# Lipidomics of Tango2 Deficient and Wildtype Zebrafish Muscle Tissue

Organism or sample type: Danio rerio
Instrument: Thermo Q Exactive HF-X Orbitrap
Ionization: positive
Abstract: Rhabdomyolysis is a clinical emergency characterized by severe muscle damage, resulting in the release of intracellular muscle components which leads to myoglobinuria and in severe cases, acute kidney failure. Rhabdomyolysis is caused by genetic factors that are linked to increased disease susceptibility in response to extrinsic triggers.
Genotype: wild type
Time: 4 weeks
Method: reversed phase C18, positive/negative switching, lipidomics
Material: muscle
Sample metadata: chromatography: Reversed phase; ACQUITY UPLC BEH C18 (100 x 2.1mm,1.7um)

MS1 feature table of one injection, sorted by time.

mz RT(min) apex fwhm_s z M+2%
1506.1555 10.53 5.3e7 12 1 -
613.5195 10.53 5.2e7 6 1 -
780.5544 10.53 3.1e7 10 1 -
886.6333 10.53 3.1e7 8 1 -
1541.1766 10.53 3.0e7 6 1 53
1480.1400 10.53 2.7e7 11 1 36
1504.0693 10.53 2.6e7 5 1 -
385.2739 10.53 2.0e7 7 1 -
1525.0812 10.53 1.7e7 5 - -
850.5606 10.53 1.6e7 11 1 -
1512.0807 10.53 1.5e7 5 1 -
922.6540 10.53 1.5e7 6 - -
780.5913 10.53 1.4e7 7 1 -
378.2771 10.53 1.2e7 7 - -
704.5251 10.53 1.2e7 7 - -
1476.0984 10.53 1.2e7 5 1 -
1523.1234 10.53 1.1e7 7 - -
583.5094 10.53 1.1e7 7 - -
1500.0946 10.53 1.1e7 5 - -
1502.1225 10.53 9.9e6 11 1 -
1488.0844 10.53 9.3e6 5 - -
640.5390 10.53 8.8e6 10 - -
387.2896 10.53 8.4e6 7 - -
364.2612 10.53 8.2e6 7 - -
361.2738 10.53 7.7e6 7 - -
280.3000 10.53 7.2e6 8 - -
1055.2994 10.53 5.4e6 33 - -
668.6198 10.53 5.3e6 5 - -
266.2844 10.53 4.9e6 6 - -
776.5597 10.55 4.9e7 8 1 -
719.6075 10.55 4.0e7 6 1 -
730.5389 10.55 4.0e7 6 1 -
589.5198 10.55 2.8e7 7 1 -
591.5354 10.55 1.9e7 7 1 -
563.5033 10.55 1.4e7 7 - -
741.5910 10.55 1.2e7 10 - -
390.2769 10.55 6.0e6 5 - -
439.2035 10.57 4.8e7 5 1 -
1325.9030 10.57 3.8e7 5 1 -
603.5344 10.57 3.4e7 10 - -
788.5449 10.57 3.3e7 11 1 -
1566.1856 10.57 3.1e7 6 1 -
680.4804 10.57 2.7e7 6 1 -
327.0781 10.57 2.2e7 5 - -
383.1401 10.57 1.7e7 5 - -
827.6656 10.57 1.5e7 6 - -
1662.2178 10.57 1.5e7 7 1 88
665.5505 10.57 1.1e7 10 1 -
1688.2251 10.57 1.1e7 5 1 108
723.5118 10.57 8.0e6 6 - -
1130.3166 10.57 6.5e6 24 1 -
771.5735 10.57 5.6e6 10 - -
429.3731 10.57 4.6e6 6 - -
750.6014 10.59 8.6e7 6 1 13
838.5587 10.59 7.6e7 9 1 16
846.6384 10.59 7.2e7 5 1 -
1504.1734 10.59 3.4e7 7 1 -
1683.2367 10.59 2.3e7 5 1 -
1600.2024 10.59 2.1e7 9 1 -
888.6467 10.59 2.0e7 6 - -
763.6330 10.59 1.8e7 5 1 -
1626.2079 10.59 1.6e7 5 - -
414.8094 10.59 1.5e7 5 - -
912.6476 10.59 1.4e7 6 1 -
1638.2119 10.59 1.3e7 6 1 -
1613.2000 10.59 1.2e7 5 - -
430.1310 10.59 1.1e7 28 - -
1650.2210 10.59 1.0e7 10 - -
864.5771 10.59 9.6e6 5 - -
337.2739 10.59 9.0e6 6 - -
655.5591 10.59 8.7e6 6 - -
641.5146 10.59 6.0e6 7 - -
1056.2979 10.59 5.4e6 32 1 -
1532.1678 10.61 6.4e7 11 1 44
776.6174 10.61 5.7e7 6 1 -
1558.1835 10.61 5.4e7 11 1 51
1562.1787 10.61 4.6e7 6 1 43
782.6071 10.61 4.4e7 7 1 -
706.5741 10.61 3.3e7 6 1 -
1508.1632 10.61 2.3e7 11 - -
755.6064 10.61 2.1e7 6 1 -
732.5912 10.61 2.0e7 6 - -
731.6074 10.61 1.9e7 5 - -
1585.2066 10.61 1.5e7 5 - -
797.6216 10.61 8.5e6 5 - -
313.2738 10.61 8.3e6 5 - -
778.5729 10.61 7.9e6 7 - -
632.5270 10.61 6.5e6 6 - -
623.5394 10.61 5.9e6 5 - -
339.2895 10.61 5.8e6 5 - -
818.5698 10.63 7.9e7 7 1 -
1555.1911 10.63 4.8e7 5 - -
677.5507 10.63 3.6e7 6 1 -
1529.1741 10.63 2.7e7 6 - -
1510.1850 10.63 1.4e7 5 - -
1630.1050 10.63 1.2e7 14 1 -
1536.1966 10.63 9.5e6 5 1 -
615.4987 10.63 7.2e6 6 - -
1629.0947 10.63 4.7e6 5 - -
1610.1092 10.66 1.2e7 6 1 -
814.5369 10.66 6.7e6 7 - -
765.6000 10.66 5.6e6 9 - -
478.3297 10.66 5.5e6 6 - -
496.3402 10.68 9.8e6 12 - -
354.2792 10.68 7.6e6 6 - -
1452.1365 10.68 5.2e6 12 - -
522.3559 10.68 4.2e6 10 - -
1597.2007 10.70 7.5e7 10 - -
1602.1474 10.70 1.3e7 6 1 66
226.1203 10.70 5.3e6 14 - -
1578.1524 10.72 5.7e7 11 1 -
1478.1559 10.74 2.8e7 7 1 -
1504.1730 10.76 5.3e7 6 1 55
719.5773 10.76 1.5e7 7 - -
700.5295 10.76 5.4e6 11 - -
766.5950 10.76 5.0e6 10 - -
504.3450 10.76 4.6e6 9 - -
520.5094 10.78 8.2e7 6 1 -
264.2687 10.78 4.6e7 6 1 -
1492.1791 10.78 3.8e7 5 1 -
1530.1893 10.78 3.3e7 7 1 -
1510.1197 10.78 3.2e7 5 1 53
738.5443 10.78 2.8e7 6 1 -
1491.1899 10.78 2.0e7 5 - -
820.5844 10.78 2.0e7 9 - -
765.5644 10.78 1.9e7 6 - -
1466.1571 10.78 1.8e7 5 - -
1543.0905 10.78 1.6e7 5 - -
502.4987 10.78 1.0e7 5 - -
538.5199 10.78 8.1e6 5 - -
770.6060 10.80 9.5e7 6 1 -
818.6066 10.80 6.3e7 6 1 -
550.6292 10.80 5.0e7 5 1 -
706.5746 10.80 4.8e7 5 1 -
782.6076 10.80 3.9e7 6 - -
609.5268 10.80 3.2e7 6 1 -
783.6437 10.80 3.1e7 6 1 -
773.5892 10.80 2.5e7 20 - -
1557.2081 10.80 1.7e7 5 - -
337.2738 10.80 9.6e6 10 - -
841.6795 10.80 7.4e6 5 - -
823.6038 10.80 6.4e6 6 - -
1619.2025 10.80 5.2e6 6 - -
335.2582 10.82 8.7e7 6 1 -
780.5544 10.82 6.6e7 7 1 -
732.5907 10.82 6.5e7 6 1 -
838.5605 10.82 5.5e7 11 1 -
645.5457 10.82 5.5e7 6 1 13
591.4990 10.82 5.0e7 6 1 8
671.5612 10.82 4.9e7 7 1 16
608.5258 10.82 4.6e7 6 - -
573.4884 10.82 4.3e7 6 1 -
639.5358 10.82 3.3e7 7 1 -
1518.1966 10.82 3.0e7 5 - -
1537.1384 10.82 2.9e7 5 1 -
1609.2027 10.82 2.7e7 6 - -
759.6108 10.82 2.1e7 7 - -
860.6182 10.82 1.8e7 21 1 -
747.5720 10.82 1.8e7 21 - -
806.6084 10.82 1.7e7 11 1 -
1567.1598 10.82 1.5e7 9 - -
874.6321 10.82 1.5e7 7 1 -
261.2214 10.82 1.2e7 7 - -
387.2898 10.82 8.9e6 5 - -
1604.2053 10.82 8.3e6 6 - -
1661.2321 10.82 7.6e6 5 - -
768.5900 10.82 7.5e6 5 - -
1646.2149 10.82 5.1e6 6 1 -
364.2611 10.82 4.6e6 6 - -
730.5756 10.82 4.4e6 6 - -
617.5144 10.84 8.7e7 7 1 8
634.5412 10.84 8.3e7 7 1 13
599.5043 10.84 6.6e7 7 1 13
808.5841 10.84 5.9e7 10 1 -
842.6279 10.84 5.7e7 7 1 26
339.2896 10.84 5.5e7 13 1 -
1634.2163 10.84 5.4e7 5 1 55
836.5471 10.84 2.6e7 12 - -
1620.1976 10.84 2.3e7 9 1 -
663.4548 10.84 1.9e7 35 - -
1592.1724 10.84 1.2e7 6 1 -
865.5794 10.84 7.7e6 21 - -
1628.2294 10.84 7.3e6 9 1 83
824.5560 10.84 6.7e6 5 - -
333.2788 10.84 4.8e6 9 - -
605.5506 10.86 3.9e7 10 1 12
756.5540 10.86 2.0e7 17 - -
524.3716 10.86 7.5e6 5 - -
1606.2191 10.88 8.1e7 6 1 69
1554.1506 10.88 7.1e7 5 - -
846.6385 10.88 5.8e7 6 1 -
1556.1695 10.88 3.6e7 6 - -
964.6791 10.88 3.4e7 6 1 18
1504.1322 10.88 2.5e7 6 1 -
1530.1457 10.88 2.1e7 6 1 -
1632.2314 10.88 1.0e7 12 1 -
615.5354 10.88 7.2e6 11 - -
742.5375 10.88 6.4e6 15 - -
1563.1209 10.90 3.4e7 6 1 27
1581.2014 10.90 3.1e7 11 1 -
726.5428 10.90 1.7e7 13 1 -
341.3052 10.90 1.4e7 6 - -
551.5041 10.90 1.3e7 7 1 -
790.5380 10.90 1.0e7 6 1 -
692.5215 10.90 9.5e6 6 - -
308.2948 10.90 7.9e6 7 - -
1536.1010 10.92 8.9e7 5 1 64
1496.1678 10.92 8.7e7 6 1 40
1486.0874 10.92 8.4e7 6 1 52
1508.1675 10.92 8.4e7 17 1 50
1568.2021 10.92 7.5e7 5 1 68
1512.1003 10.92 6.1e7 6 1 50
815.6309 10.92 5.7e7 17 1 -
1516.1345 10.92 3.6e7 6 1 -
1640.2403 10.92 1.9e7 6 1 53
1466.1190 10.92 1.7e7 6 1 -
1482.1543 10.92 1.6e7 9 1 48
1479.1244 10.92 8.2e6 9 - -
330.2792 10.92 7.5e6 7 - -
1502.1101 10.92 5.6e6 16 1 -
1511.0836 10.92 4.9e6 5 - -
1542.1500 10.94 8.4e7 6 1 -
808.6228 10.94 7.8e7 15 - -
658.5410 10.94 5.4e7 7 1 -
1492.1340 10.94 5.2e7 5 1 -
641.5150 10.94 4.9e7 7 1 -
313.2738 10.94 4.5e7 13 1 -
684.5573 10.94 3.8e7 9 1 -
1462.0858 10.94 2.6e7 6 1 45
1436.0718 10.94 2.4e7 6 1 40
1557.2046 10.94 1.0e7 7 - -
510.3558 10.94 7.5e6 7 - -
649.5191 10.94 5.7e6 9 - -
1584.1965 10.96 3.9e7 7 1 -
1637.2322 10.96 3.3e7 6 1 32
667.5309 10.96 3.1e7 6 1 19
848.6556 10.96 1.7e7 6 1 -
1656.2342 10.96 1.6e7 6 1 80
311.2369 10.96 1.0e7 9 - -
788.5429 10.96 9.0e6 16 - -
282.2793 10.96 8.2e6 11 - -
623.5034 10.96 7.2e6 12 1 -
780.6115 10.96 6.9e6 10 - -
1605.1728 10.96 5.7e6 5 - -
758.6071 10.98 5.1e7 9 - -
558.5249 10.98 4.6e7 6 1 -
803.6347 10.98 3.4e7 7 1 -
1764.2917 10.98 2.5e7 5 1 74
1623.2174 10.98 2.4e7 31 1 82
1672.2267 10.98 2.2e7 5 1 63
218.8273 10.98 1.3e7 20 - -
795.6435 10.98 1.0e7 5 - -
537.5358 10.98 9.1e6 10 - -
858.5921 10.98 7.4e6 24 - -
1739.2773 10.98 6.3e6 6 - -
841.5786 10.98 6.1e6 27 - -
284.2948 10.98 4.8e6 5 - -
534.5249 11.00 3.5e7 6 1 -
1648.2281 11.00 2.3e7 6 1 70
802.5765 11.00 2.1e7 7 1 -
278.2846 11.00 1.3e7 5 - -
1495.0924 11.00 1.1e7 10 - -
643.5294 11.00 1.0e7 11 1 -
631.5657 11.00 7.2e6 17 - -
385.2740 11.02 6.5e7 7 1 -
392.2926 11.02 5.5e7 6 1 -
745.6237 11.02 5.0e7 6 - -
294.3157 11.02 3.4e7 6 1 -
1582.1151 11.02 3.1e7 5 - -
1544.1124 11.02 1.8e7 5 1 -
798.5421 11.02 1.7e7 7 1 -
1568.1051 11.02 1.6e7 6 1 -
540.5355 11.02 1.5e7 7 1 -
1580.1727 11.02 1.4e7 13 1 -
508.2828 11.02 1.4e7 6 - -
1578.1406 11.02 1.2e7 6 - -
522.5253 11.02 1.0e7 6 - -
307.2998 11.02 6.3e6 5 - -
1614.1163 11.02 5.9e6 9 1 -
1465.0929 11.02 4.4e6 7 - -
769.6231 11.04 9.1e7 6 - -
665.5512 11.04 6.3e7 6 1 -
764.5598 11.04 4.8e7 13 1 -
797.6583 11.04 2.9e7 5 1 -
794.6069 11.04 2.6e7 9 - -
821.6586 11.04 2.3e7 5 - -
1526.1479 11.04 2.3e7 6 - -
1540.1204 11.04 1.6e7 7 1 -
1538.1391 11.04 1.3e7 5 1 -
740.6026 11.04 7.9e6 6 - -
354.2791 11.04 7.6e6 7 - -
306.2792 11.04 6.1e6 5 - -
791.6404 11.04 5.4e6 11 - -
652.6243 11.04 4.9e6 5 - -
824.6164 11.07 8.2e7 7 1 -
718.5749 11.07 5.3e7 6 1 -
1575.2170 11.07 4.5e7 11 1 18
1496.1806 11.07 4.2e7 10 1 -
1488.1015 11.07 3.5e7 6 1 50
809.6253 11.07 2.6e7 5 - -
835.6716 11.07 1.9e7 5 - -
771.6403 11.07 1.9e7 9 1 -
587.5034 11.07 1.2e7 10 1 -
1529.1114 11.07 1.1e7 5 - -
605.5142 11.07 1.1e7 6 1 -
670.6351 11.07 8.6e6 12 1 -
623.5426 11.07 7.7e6 17 - -
688.5278 11.07 6.3e6 13 - -
689.5311 11.07 4.7e6 10 - -
1478.1507 11.07 4.7e6 7 - -
1139.7782 11.07 4.4e6 10 - -
1518.1717 11.09 6.6e7 6 - -
752.5599 11.09 6.0e7 7 1 -
733.6233 11.09 3.1e7 7 - -
868.6447 11.09 1.5e7 13 1 -
1511.1842 11.09 1.3e7 15 - -
1505.1731 11.09 1.3e7 6 - -
622.5422 11.09 1.0e7 9 - -
766.5379 11.09 9.8e6 23 - -
714.5431 11.09 9.2e6 13 - -
1545.2134 11.09 8.9e6 9 - -
1283.8209 11.09 7.2e6 6 - -
864.5747 11.11 9.7e6 23 - -
1565.1552 11.11 6.0e6 7 - -
820.5854 11.13 7.4e7 7 1 -
679.5665 11.13 3.7e7 7 1 -
829.6797 11.13 3.5e7 6 1 -
784.6232 11.13 1.8e7 12 1 -
1662.2447 11.13 1.8e7 7 1 64
840.5719 11.13 1.3e7 37 - -
804.5909 11.13 1.0e7 9 1 -
565.5194 11.13 7.0e6 17 - -
777.6475 11.13 6.8e6 6 - -
1495.1951 11.15 4.4e7 7 - -
1568.1543 11.15 1.9e7 10 1 -
1583.2220 11.15 1.8e7 12 1 71
1554.1483 11.15 1.7e7 9 1 85
1539.1242 11.15 1.3e7 6 - -
1570.1272 11.15 1.0e7 12 1 -
264.2687 11.15 9.5e6 16 - -
1648.2265 11.15 9.2e6 7 - -
1559.2141 11.15 9.1e6 13 - -
1454.1526 11.15 4.5e6 5 - -
742.5730 11.15 4.2e6 9 - -
1492.2089 11.17 8.5e7 6 1 -
745.6234 11.17 7.0e7 7 - -
1506.1869 11.17 6.2e7 7 1 -
1572.1309 11.17 4.9e7 5 1 -
1466.1917 11.17 4.7e7 5 1 52
1480.1707 11.17 2.9e7 7 1 58
1532.2039 11.17 2.7e7 7 1 -
1518.2291 11.17 2.5e7 5 1 -
1543.2332 11.17 2.0e7 4 - -
1634.2461 11.17 1.9e7 6 1 -
1526.1126 11.17 1.8e7 6 1 81
808.6668 11.17 1.0e7 6 - -
1622.2185 11.17 1.0e7 9 1 -
1575.1456 11.17 9.9e6 5 - -
1440.1781 11.17 9.7e6 5 - -
1515.1473 11.17 7.1e6 12 - -
1510.2029 11.17 7.1e6 5 - -
1616.1355 11.17 6.3e6 13 - -
1633.1161 11.17 6.1e6 6 - -
1559.1184 11.17 5.1e6 11 - -
356.2948 11.17 5.0e6 5 - -
310.3104 11.17 4.8e6 11 - -
810.6392 11.19 3.9e7 13 1 -
1546.2195 11.19 3.8e7 7 1 -
1540.1673 11.19 3.2e7 6 1 -
1608.2325 11.19 2.6e7 6 1 81
816.5511 11.19 1.9e7 5 1 -
824.6765 11.19 1.8e7 9 1 -
1594.1687 11.19 1.6e7 5 1 -
551.5032 11.19 1.0e7 9 - -
1658.2139 11.19 5.5e6 5 - -
1564.1302 11.21 4.5e7 6 1 77
914.6641 11.21 4.2e7 7 1 -
861.6853 11.21 3.6e7 7 - -
407.3159 11.21 2.7e7 7 1 -
327.2894 11.21 2.3e7 14 - -
617.5143 11.21 1.9e7 7 1 -
359.2582 11.21 1.8e7 6 - -
487.2823 11.21 1.4e7 6 - -
768.5892 11.21 1.4e7 9 1 -
1585.1217 11.21 1.1e7 7 1 -
1596.2060 11.21 1.0e7 6 1 -
1016.7104 11.21 9.8e6 7 1 -
696.6498 11.21 9.5e6 6 - -
333.2789 11.21 8.8e6 9 - -
1563.1147 11.21 7.5e6 6 - -
811.6740 11.23 4.2e7 6 1 -
660.5573 11.23 4.2e7 7 1 -
643.5302 11.23 4.2e7 7 1 12
634.5417 11.23 2.0e7 7 - -
846.6386 11.23 2.0e7 6 1 -
877.6526 11.23 1.4e7 14 - -
625.5197 11.23 1.4e7 11 1 -
782.6511 11.23 1.3e7 6 - -
628.5871 11.23 1.2e7 5 - -
599.5036 11.23 1.1e7 12 - -
